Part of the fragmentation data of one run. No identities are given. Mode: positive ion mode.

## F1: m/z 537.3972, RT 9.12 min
158.964,2891
184.897,3132
197.968,4397
229.131,3252
266.861,2952
287.822,2891
318.785,4158
426.781,3071
535.819,3613
537.393,10000

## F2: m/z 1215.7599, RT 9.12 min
158.969,10000
226.953,6953
284.812,8405
416.860,6521
439.895,6521
565.924,7245
614.733,7101
699.703,6665
825.779,6521
837.678,8693

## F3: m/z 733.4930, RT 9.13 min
118.096,2781
233.084,2727
279.087,4224
322.992,2781
430.284,3101
561.338,3262
673.492,5615
730.512,3904
731.497,3530
733.483,10000

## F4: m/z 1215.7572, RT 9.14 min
158.962,1159
226.946,806
308.893,943
361.061,982
454.161,943
551.425,2043
920.761,904
977.002,864
1172.155,845
1215.755,10000

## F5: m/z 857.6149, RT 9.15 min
226.948,2949
243.136,4399
263.226,2549
701.501,2600
705.809,2649
755.504,10000
756.505,8101
757.504,5151
779.506,3049
814.571,3201

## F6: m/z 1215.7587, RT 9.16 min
90.980,850
153.802,941
158.964,1154
226.950,1624
269.123,880
278.904,652
303.108,804
548.728,759
551.263,668
1215.751,10000

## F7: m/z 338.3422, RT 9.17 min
115.055,9829
139.981,6553
157.015,10000
160.070,6035
198.184,8623
200.844,6377
205.194,7412
249.130,6724
297.788,9136
338.340,7070

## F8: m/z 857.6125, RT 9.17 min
243.132,3457
315.266,2607
366.223,2820
369.223,2766
378.878,2607
446.832,2712
507.483,3086
754.482,3457
755.505,5850
756.504,10000

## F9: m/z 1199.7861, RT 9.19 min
219.173,5796
226.951,8320
228.947,4033
321.074,3782
362.925,3782
537.404,4033
561.682,4370
646.820,4285
648.720,4033
1199.788,10000

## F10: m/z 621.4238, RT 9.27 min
205.109,4355
240.834,4060
254.944,4753
344.272,4653
368.918,4456
381.330,5444
432.824,4556
447.202,4951
619.333,5049
621.419,10000

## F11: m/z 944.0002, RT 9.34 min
198.936,4949
214.917,10000
222.908,5054
232.913,5771
334.847,4949
364.926,4226
475.831,4124
552.404,4226
609.785,4226
843.111,4434

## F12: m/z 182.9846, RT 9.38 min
97.967,4353
98.964,8149
101.949,10000
114.959,10000
116.931,3704
116.983,4629
126.966,4629
141.959,4443
155.056,3796
170.086,4260

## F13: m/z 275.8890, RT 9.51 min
144.886,4124
150.918,8687
165.900,10000
172.854,3508
181.917,3860
185.921,5352
195.910,3420
209.949,3333
216.933,3860
240.862,3333

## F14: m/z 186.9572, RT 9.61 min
97.965,4546
100.932,8271
110.970,4092
116.960,5093
121.964,3728
128.939,10000
156.069,3818
169.081,3818
170.081,3818
174.975,3728

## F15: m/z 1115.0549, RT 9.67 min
89.978,1203
166.983,1719
168.013,1581
192.022,1409
193.868,1855
194.035,10000
195.039,1547
196.031,3540
875.060,1993
1072.348,1237

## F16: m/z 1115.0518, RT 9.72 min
144.192,2372
147.045,2000
149.012,2465
152.996,2698
176.024,1814
194.035,10000
195.038,3535
196.031,3210
204.025,2000
858.039,2651

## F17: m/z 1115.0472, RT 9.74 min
178.018,1760
192.022,1498
194.034,10000
195.038,1686
196.007,1423
196.031,7192
566.247,1722
594.687,1536
819.563,1910
843.589,1573

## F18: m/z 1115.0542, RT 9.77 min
122.158,2456
151.003,3101
192.104,2515
194.035,7192
196.029,10000
199.113,2515
221.054,2690
552.810,2222
658.581,3274
860.951,2339

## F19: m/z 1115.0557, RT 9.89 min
125.982,2830
178.015,3301
194.032,9526
196.030,10000
204.036,3584
717.214,3113
770.840,3962
774.059,3301
774.259,3396
797.576,3396

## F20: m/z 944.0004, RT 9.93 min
72.058,2563
644.695,3333
660.758,2478
666.629,1624
718.274,4358
839.921,3076
842.565,1709
921.539,2222
922.010,2991
943.995,10000

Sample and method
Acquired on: maXis
Preparation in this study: Stock compounds (10 mM DMSO) pooled per row into methanol, diluted to 10 µM; Kinetex C18 column, 7 min water-acetonitrile gradient with 0.1% formic acid; Bruker maXis qTOF, positive ESI, data-dependent MS/MS.
Extract: methanol
Dose: 10 µM
Run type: standard
Dataset: NIH Pharmacologically Active Library
MassIVE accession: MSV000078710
